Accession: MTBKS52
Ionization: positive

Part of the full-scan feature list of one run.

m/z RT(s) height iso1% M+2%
576.506 913 3.7e1 - -
582.542 913 2.7e1 - -
646.574 913 2.6e1 - -
526.488 913 2.6e1 - -
662.604 913 2.5e1 - -
529.212 913 2.1e1 - -
600.368 913 2.0e1 - -
561.477 913 1.7e1 - -
521.438 913 1.2e1 - -
515.313 913 5.6e1 24 -
498.465 913 2.4e1 - -
616.523 913 2.4e1 - -
480.416 913 2.3e1 - -
649.602 913 2.2e1 - -
637.603 913 1.6e1 - -
145.958 914 5.4e1 - -
564.513 914 4.5e1 - -
534.458 914 3.5e1 - -
465.238 914 3.4e1 - -
599.379 914 2.4e1 - -
286.901 914 2.0e1 - -
113.967 914 1.8e1 - -
103.963 914 1.5e1 - -
633.365 914 1.5e1 - -
679.637 914 1.3e1 - -
284.900 914 4.2e1 - -
520.454 914 3.0e1 - -
610.568 914 2.9e1 - -
167.990 914 1.8e1 - -
715.138 914 1.6e1 - -
165.991 915 5.0e1 - -
606.553 915 4.6e1 - -
548.488 915 4.6e1 - -
581.541 915 2.4e1 - -
256.901 915 2.0e1 - -
591.516 915 1.8e1 - -
829.423 915 1.2e1 - -
622.563 915 3.9e1 - -
663.611 915 1.8e1 - -
186.139 915 9.1e0 - -
156.991 916 2.8e1 - -
605.534 916 2.4e1 - -
563.486 916 2.3e1 - -
567.525 916 1.7e1 - -
639.606 916 1.5e1 - -
645.560 916 1.3e1 - -
556.534 916 1.3e1 - -
555.521 916 1.2e1 - -
604.529 916 3.6e1 - -
591.216 916 2.4e1 - -
616.543 916 2.3e1 - -
595.551 916 2.3e1 - -
664.622 916 2.0e1 - -
137.966 916 1.6e1 - -
665.632 916 1.4e1 - -
642.440 916 1.4e1 - -
508.240 917 3.4e1 - -
551.490 917 2.2e1 - -
565.508 917 2.0e1 - -
113.970 917 1.4e1 - -
495.429 917 1.4e1 - -
144.988 917 5.0e1 - -
566.535 917 4.1e1 - -
563.499 917 2.5e1 - -
661.583 917 2.0e1 - -
614.511 917 1.9e1 - -
244.877 917 1.8e1 - -
102.509 917 1.1e1 - -
453.749 918 4.8e1 - -
552.510 918 4.4e1 - -
117.965 918 2.8e1 - -
588.494 918 2.8e1 - -
648.603 918 2.4e1 - -
509.461 918 1.9e1 - -
577.497 918 1.8e1 - -
511.469 918 1.6e1 - -
608.557 918 4.3e1 - -
589.192 918 2.3e1 - -
572.471 918 1.9e1 - -
603.352 918 1.7e1 - -
182.194 918 1.4e1 - -
448.233 918 1.1e1 - -
149.027 918 9.6e0 - -
560.474 919 3.0e1 - -
635.592 919 2.0e1 - -
726.625 919 1.1e1 - -
504.403 919 1.0e1 - -
564.510 919 4.9e1 - -
623.585 919 2.2e1 - -
302.968 919 1.3e1 - -
590.528 920 3.2e1 60 -
138.982 920 2.9e1 - -
562.075 920 2.8e1 - -
146.981 920 2.6e1 - -
664.611 920 2.4e1 - -
539.506 920 2.0e1 - -
158.973 920 1.9e1 - -
704.670 920 9.0e0 - -
540.508 920 3.7e1 - -
582.159 920 3.0e1 - -
